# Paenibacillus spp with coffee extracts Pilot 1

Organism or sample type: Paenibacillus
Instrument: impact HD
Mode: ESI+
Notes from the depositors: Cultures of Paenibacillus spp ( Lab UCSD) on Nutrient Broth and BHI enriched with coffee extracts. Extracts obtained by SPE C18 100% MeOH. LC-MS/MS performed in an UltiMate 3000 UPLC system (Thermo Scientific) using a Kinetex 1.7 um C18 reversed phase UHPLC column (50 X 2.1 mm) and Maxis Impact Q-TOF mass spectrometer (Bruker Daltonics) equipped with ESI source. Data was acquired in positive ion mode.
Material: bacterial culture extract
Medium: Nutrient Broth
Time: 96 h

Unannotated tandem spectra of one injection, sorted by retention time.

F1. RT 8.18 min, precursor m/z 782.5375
738.5092/469,738.7560/999,739.0062/641,739.2635/365,739.5040/305,767.7756/539,768.0280/382,779.0352/450,779.2888/393,782.5429/660

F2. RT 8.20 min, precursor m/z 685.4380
519.2584/5,685.4377/999

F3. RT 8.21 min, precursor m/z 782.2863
738.5079/604,738.7569/999,739.0114/999,739.2623/662,767.7791/510,768.0308/416,778.7867/765,779.0391/742,779.2862/517,782.2902/698

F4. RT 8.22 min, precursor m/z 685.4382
685.4379/999

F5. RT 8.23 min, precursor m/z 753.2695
88.0725/97,685.4374/999,686.4424/523,687.4456/107,738.5092/114,738.7586/155,739.0096/135,749.7629/130,750.0156/144,753.2702/572

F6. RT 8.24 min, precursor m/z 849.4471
685.4379/999,686.4407/432,687.4470/122

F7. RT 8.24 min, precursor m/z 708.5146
439.1992/207,495.2613/999,496.2663/320,497.2711/64,551.3269/953,552.3281/380,607.3896/769,608.3938/370,663.4564/479,664.4585/280

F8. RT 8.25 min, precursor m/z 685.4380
685.4373/999

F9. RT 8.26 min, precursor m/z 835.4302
685.4376/999,686.4409/496,687.4445/120

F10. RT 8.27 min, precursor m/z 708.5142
439.1958/184,495.2624/999,496.2658/305,551.3247/961,552.3289/316,553.3345/109,607.3906/709,608.3951/366,663.4558/365,664.4579/352

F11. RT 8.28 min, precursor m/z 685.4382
685.4376/999

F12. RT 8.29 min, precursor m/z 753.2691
88.0733/67,685.4377/999,686.4402/562,687.4435/118,738.5063/75,738.7571/169,739.0087/92,749.7632/65,750.0178/92,753.2691/372

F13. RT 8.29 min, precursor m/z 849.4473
685.4380/999,686.4423/412,687.4470/102

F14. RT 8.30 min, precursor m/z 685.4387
685.4388/999

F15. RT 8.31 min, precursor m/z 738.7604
409.2582/23,415.9297/22,438.2792/22,513.0038/20,532.0197/22,554.3668/37,583.3925/21,641.9368/26,685.4370/64,738.7584/999

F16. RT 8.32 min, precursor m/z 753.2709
88.0729/76,685.4379/999,686.4418/531,687.4464/110,738.5097/62,738.7592/78,739.0096/59,749.7659/61,750.0163/78,753.2701/322

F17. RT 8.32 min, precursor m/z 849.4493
685.4379/999,686.4401/441,687.4442/125

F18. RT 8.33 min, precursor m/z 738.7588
74.0541/35,409.2571/37,415.9292/30,438.7827/24,496.3239/29,525.3461/27,554.3652/29,641.4375/31,685.4374/64,738.7584/999

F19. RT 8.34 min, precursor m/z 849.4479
685.4372/999,686.4418/454,687.4445/116

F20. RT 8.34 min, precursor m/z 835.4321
685.4387/999,686.4415/476,687.4458/140

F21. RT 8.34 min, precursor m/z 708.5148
439.1941/151,495.2608/999,496.2674/225,551.3271/960,552.3289/305,553.3383/147,607.3923/752,608.3947/428,663.4540/490,664.4595/207

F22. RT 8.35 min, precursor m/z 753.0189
88.0730/69,685.4381/999,686.4412/563,687.4436/125,738.5090/57,738.7606/105,739.0096/50,749.7648/82,750.0184/51,753.0186/166

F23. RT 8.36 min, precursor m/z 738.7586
74.0554/28,409.2547/21,438.2889/28,467.3029/30,496.3265/27,554.3751/28,685.4433/69,686.4415/22,699.4725/22,738.7568/999

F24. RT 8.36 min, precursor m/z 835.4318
685.4381/999,686.4411/463,687.4462/113

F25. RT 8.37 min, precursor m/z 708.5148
439.1969/291,495.2633/840,496.2671/302,551.3268/999,552.3322/465,553.3319/154,607.3927/857,608.3954/371,663.4564/583,664.4615/191

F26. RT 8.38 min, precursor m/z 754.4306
685.4371/999,686.4409/388,687.4438/89,738.7617/44,739.0117/41

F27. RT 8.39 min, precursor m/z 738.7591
416.2649/29,454.9636/27,496.3233/29,525.3457/31,554.3817/27,583.3898/31,685.4417/93,686.4308/37,699.4830/43,738.7596/999

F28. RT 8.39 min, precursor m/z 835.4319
685.4374/999,686.4417/441,687.4452/123

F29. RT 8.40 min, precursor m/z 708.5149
439.1943/219,495.2625/970,496.2654/290,497.2725/99,551.3264/999,552.3336/346,607.3885/685,608.3947/276,663.4527/310,664.4568/272

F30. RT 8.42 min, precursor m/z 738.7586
74.0536/25,389.2438/36,409.2567/27,415.9300/34,467.3060/28,525.3497/31,554.3667/36,641.4376/38,685.4412/83,738.7578/999

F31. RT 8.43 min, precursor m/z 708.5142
439.1959/206,495.2624/978,496.2651/276,551.3249/999,552.3281/327,553.3337/159,607.3921/665,608.3935/290,663.4568/429,664.4561/287

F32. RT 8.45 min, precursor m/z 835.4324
685.4385/999,686.4426/489,687.4449/110

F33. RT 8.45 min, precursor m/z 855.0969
513.0034/70,685.4373/419,686.4427/364,687.4455/613,688.4462/129,739.0052/69,815.5580/87,840.3380/96,852.3315/71,855.0964/999

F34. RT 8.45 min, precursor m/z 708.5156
439.1978/171,440.2027/86,495.2624/982,496.2621/376,551.3267/999,552.3293/380,607.3895/839,608.3953/471,663.4562/481,664.4621/169

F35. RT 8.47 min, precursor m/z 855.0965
438.2789/73,512.6737/72,685.4387/374,686.4409/269,687.4421/581,688.4490/127,767.5242/69,815.5594/99,840.8257/69,855.0967/999

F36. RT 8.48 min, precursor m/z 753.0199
88.0731/72,685.4382/999,686.4409/535,687.4438/120,738.7581/121,739.0079/69,749.5136/50,749.7654/83,750.0200/79,753.0189/248

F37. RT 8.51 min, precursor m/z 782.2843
738.5078/678,738.7576/999,739.0127/830,739.2644/637,767.7786/632,768.0308/536,778.7883/920,779.0365/756,779.2922/727,782.2933/822

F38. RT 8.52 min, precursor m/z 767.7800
102.0911/76,685.4382/999,686.4436/450,687.4451/115,753.0163/76,753.2652/71,764.2758/130,764.5248/133,764.7772/89,767.7800/567

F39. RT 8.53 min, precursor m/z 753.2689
88.0719/101,685.4379/771,686.4406/414,738.5066/241,738.7598/237,739.0115/213,739.2572/111,749.7672/114,750.0150/218,753.2704/999

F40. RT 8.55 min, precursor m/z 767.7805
102.0916/124,685.4369/999,686.4402/456,753.0171/81,753.2669/133,753.5167/115,764.2767/199,764.5269/201,764.7743/154,767.7794/835

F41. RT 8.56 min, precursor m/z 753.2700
685.4370/662,686.4420/301,687.4399/95,738.5058/246,738.7556/340,739.0110/264,749.7641/183,750.0136/201,750.2701/102,753.2704/999

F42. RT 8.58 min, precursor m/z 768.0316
685.4374/999,686.4406/376,687.4454/75,753.0211/70,753.2717/155,753.5201/119,764.2798/81,764.5278/170,764.7779/145,768.0314/835

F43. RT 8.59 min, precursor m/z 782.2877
738.5086/680,738.7584/960,739.0078/859,739.2657/475,767.7795/441,768.0319/440,778.7844/648,779.0368/728,779.2878/409,782.2926/999

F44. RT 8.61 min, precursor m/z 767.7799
685.4375/931,686.4388/399,687.4431/143,753.0190/127,753.2695/230,753.5138/179,764.2767/220,764.5262/225,764.7751/158,767.7782/999

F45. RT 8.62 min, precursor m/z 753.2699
685.4377/379,686.4389/253,738.5044/148,738.7604/250,739.0058/195,739.2579/145,749.7645/158,750.0165/182,750.2681/103,753.2679/999

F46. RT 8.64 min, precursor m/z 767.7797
102.0909/145,685.4359/815,686.4423/353,687.4445/93,753.2691/167,753.5189/129,764.2778/146,764.5272/271,764.7744/149,767.7811/999

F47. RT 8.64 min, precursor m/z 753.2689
685.4344/504,686.4391/235,687.4470/102,738.5081/207,738.7570/309,739.0105/201,749.7668/170,750.0162/162,750.2649/92,753.2700/999

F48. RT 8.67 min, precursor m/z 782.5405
738.5101/770,738.7575/999,739.0068/856,739.2603/588,767.5275/574,767.7806/593,768.0309/497,778.7889/807,779.0361/679,782.5382/928

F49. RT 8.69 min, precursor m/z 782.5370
738.5062/416,738.7590/864,739.0114/864,739.2615/323,767.7808/314,768.0284/383,778.7854/372,779.0381/547,779.2856/379,782.5419/999

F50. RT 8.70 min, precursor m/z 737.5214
409.2551/720,415.9286/753,467.3030/811,496.8329/598,525.3463/966,554.3760/868,583.3951/643,699.4783/999,735.3019/778,735.5055/590

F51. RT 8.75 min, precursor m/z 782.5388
738.5098/473,738.7599/759,739.0073/838,739.2589/437,767.7806/410,768.0286/392,778.7844/525,779.0369/548,779.2875/358,782.5402/999

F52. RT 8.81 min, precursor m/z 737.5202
342.2094/611,380.2422/628,435.2797/572,438.2825/770,467.3024/548,496.3253/815,554.3640/999,583.8978/559,612.9119/770,670.4540/628

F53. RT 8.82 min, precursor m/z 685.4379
685.4373/999

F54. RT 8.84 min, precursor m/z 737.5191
186.0988/873,389.2442/968,409.2573/741,438.2765/877,496.3192/999,554.3679/741,583.3906/737,612.4172/716,670.4664/716,735.5028/947

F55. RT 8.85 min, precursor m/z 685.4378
519.2545/6,685.4380/999

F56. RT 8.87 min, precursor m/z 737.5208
409.2570/999,415.9297/537,447.2828/945,467.3038/748,496.3279/719,525.3467/827,525.8459/687,583.8880/540,612.4158/537,670.9570/569

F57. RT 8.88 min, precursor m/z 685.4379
685.4366/999

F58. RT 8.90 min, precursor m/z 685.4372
519.2574/7,685.4364/999

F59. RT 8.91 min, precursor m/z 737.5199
409.2603/610,435.2802/518,438.2781/943,473.9735/557,474.3046/639,493.3249/587,496.3215/999,554.3596/551,583.3876/630,737.5222/544

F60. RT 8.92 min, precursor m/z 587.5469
104.9561/77,123.0071/28,176.0442/33,186.9705/43,196.9731/38,514.4547/40,519.2571/155,520.2575/46,585.5266/131,587.5471/999
